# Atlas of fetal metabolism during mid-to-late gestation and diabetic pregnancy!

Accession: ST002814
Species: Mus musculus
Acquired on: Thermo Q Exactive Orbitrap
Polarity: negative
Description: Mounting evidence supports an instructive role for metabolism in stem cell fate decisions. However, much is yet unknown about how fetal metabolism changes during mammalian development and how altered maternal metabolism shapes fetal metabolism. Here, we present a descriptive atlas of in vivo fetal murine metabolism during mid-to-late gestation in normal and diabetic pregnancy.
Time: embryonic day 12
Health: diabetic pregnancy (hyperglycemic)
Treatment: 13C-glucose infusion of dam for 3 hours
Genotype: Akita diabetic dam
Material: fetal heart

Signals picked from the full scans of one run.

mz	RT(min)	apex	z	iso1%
157.049	3.64	1.5e5	-	-
181.026	3.64	1.4e5	-	-
215.128	3.64	1.1e5	-	-
182.896	3.64	5.5e4	-	-
144.029	3.64	4.0e4	-	-
385.127	3.64	3.1e4	-	-
107.059	3.64	2.7e4	-	-
165.996	3.64	2.1e4	-	-
408.113	3.64	2.1e4	-	-
187.999	3.64	2.0e4	-	-
184.893	3.64	1.8e4	-	-
332.144	3.64	1.5e4	-	-
134.063	3.64	1.3e4	-	-
103.013	3.64	1.3e4	-	-
193.081	3.70	8.7e4	-	-
216.087	3.70	7.2e4	-	-
100.003	3.70	3.9e4	-	-
402.152	3.70	3.5e4	-	-
203.103	3.70	3.1e4	-	-
377.105	3.70	1.7e4	-	-
132.056	3.70	1.6e4	-	-
422.073	3.70	1.5e4	-	-
103.050	3.70	1.3e4	-	-
129.999	3.70	1.3e4	-	-
175.060	3.75	5.4e4	-	-
179.010	3.75	4.2e4	-	-
72.992	3.75	3.3e4	-	-
326.124	3.75	2.7e4	-	-
256.155	3.75	2.2e4	-	-
180.032	3.75	1.9e4	-	-
205.024	3.75	1.5e4	-	-
177.091	3.75	1.4e4	-	-
199.038	3.80	4.2e4	-	-
139.997	3.80	2.8e4	-	-
251.078	3.80	1.6e4	-	-
178.024	3.80	1.6e4	-	-
103.027	3.80	1.3e4	-	-
112.050	3.85	1.8e5	-	-
94.989	3.85	3.1e4	-	-
260.128	3.85	2.1e4	-	-
